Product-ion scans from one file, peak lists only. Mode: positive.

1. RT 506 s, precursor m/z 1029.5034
83.934	5
286.990	58
418.914	5
572.777	6
909.542	100
982.688	7

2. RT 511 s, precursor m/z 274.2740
75.088	1
91.367	4
97.532	1
131.958	1
165.553	1
165.630	1
274.274	100

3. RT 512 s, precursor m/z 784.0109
184.073	100

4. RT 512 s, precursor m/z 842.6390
184.073	100
657.571	7
784.585	12

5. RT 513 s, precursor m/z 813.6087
86.096	4
184.073	100
185.077	31
186.078	15
629.550	7

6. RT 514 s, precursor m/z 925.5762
73.880	10
96.073	11
117.942	10
201.795	11
208.839	10
283.019	100
438.684	11
451.117	10

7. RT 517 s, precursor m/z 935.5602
241.944	5
286.991	100
345.080	6
668.688	6
935.559	82

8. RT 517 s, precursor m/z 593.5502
57.070	19
59.061	27
81.070	13
83.086	13
97.102	12
109.102	13
111.083	11
170.127	12
251.188	17
593.551	100

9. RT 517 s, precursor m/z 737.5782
184.073	100
185.077	35
186.078	27
187.081	4
737.572	3

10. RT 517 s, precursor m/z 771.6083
86.096	3
184.074	100
185.077	12

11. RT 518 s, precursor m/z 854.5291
146.982	88
184.073	31
196.774	23
203.074	21
219.855	21
292.799	23
306.226	23
375.233	22
376.803	23
552.753	23
573.480	32
586.032	31
697.466	26
756.540	100

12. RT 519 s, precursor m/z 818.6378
184.073	100
760.587	10

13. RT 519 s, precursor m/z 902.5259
71.020	7
86.097	12
86.908	6
89.902	7
146.982	45
154.873	8
252.043	8
308.363	7
577.515	12
599.499	42
723.492	46
782.567	100

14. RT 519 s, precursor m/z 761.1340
184.073	100
185.077	5

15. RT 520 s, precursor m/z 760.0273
184.073	100

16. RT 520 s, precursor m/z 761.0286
184.073	100
185.077	5

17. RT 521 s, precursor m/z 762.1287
184.073	100
185.077	16

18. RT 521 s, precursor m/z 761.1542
184.073	100

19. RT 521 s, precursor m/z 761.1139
184.073	100
185.077	6

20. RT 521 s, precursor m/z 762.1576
184.073	100
185.077	16

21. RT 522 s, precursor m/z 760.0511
184.073	100

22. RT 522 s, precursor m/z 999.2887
299.060	18
355.070	100
356.071	31
359.029	50
360.026	16
388.188	13
431.813	13
488.160	18
523.880	18
802.674	15

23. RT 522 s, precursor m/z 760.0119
184.073	100

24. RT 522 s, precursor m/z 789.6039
81.070	3
83.085	4
95.086	5
109.101	4
184.073	48
185.077	15
186.078	13
265.253	5
267.268	4
352.286	3
605.551	100

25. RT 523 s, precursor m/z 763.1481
184.073	100
185.077	27
186.078	13

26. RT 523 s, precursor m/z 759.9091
184.073	100

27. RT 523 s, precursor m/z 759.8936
86.096	3
112.846	3
184.073	100
184.997	3
372.718	3
599.175	4
645.844	4

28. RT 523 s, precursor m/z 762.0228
184.073	100
185.077	15

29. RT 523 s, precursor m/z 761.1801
184.073	100
185.077	4

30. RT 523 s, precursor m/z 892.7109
81.070	3
83.086	3
95.086	9
109.101	4
184.073	76
185.077	3
341.307	3
342.308	4
389.729	3
528.207	3
594.274	3
631.563	13
632.470	5
632.569	100
750.552	3
761.586	5

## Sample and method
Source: Homo sapiens
Acquired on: Thermo Q Exactive Orbitrap
Strain: LNCaP AI
Method: positive polarity, reversed-phase C18
Extract: butanol-methanol (1:1)
Material: LNCaP AI cells
This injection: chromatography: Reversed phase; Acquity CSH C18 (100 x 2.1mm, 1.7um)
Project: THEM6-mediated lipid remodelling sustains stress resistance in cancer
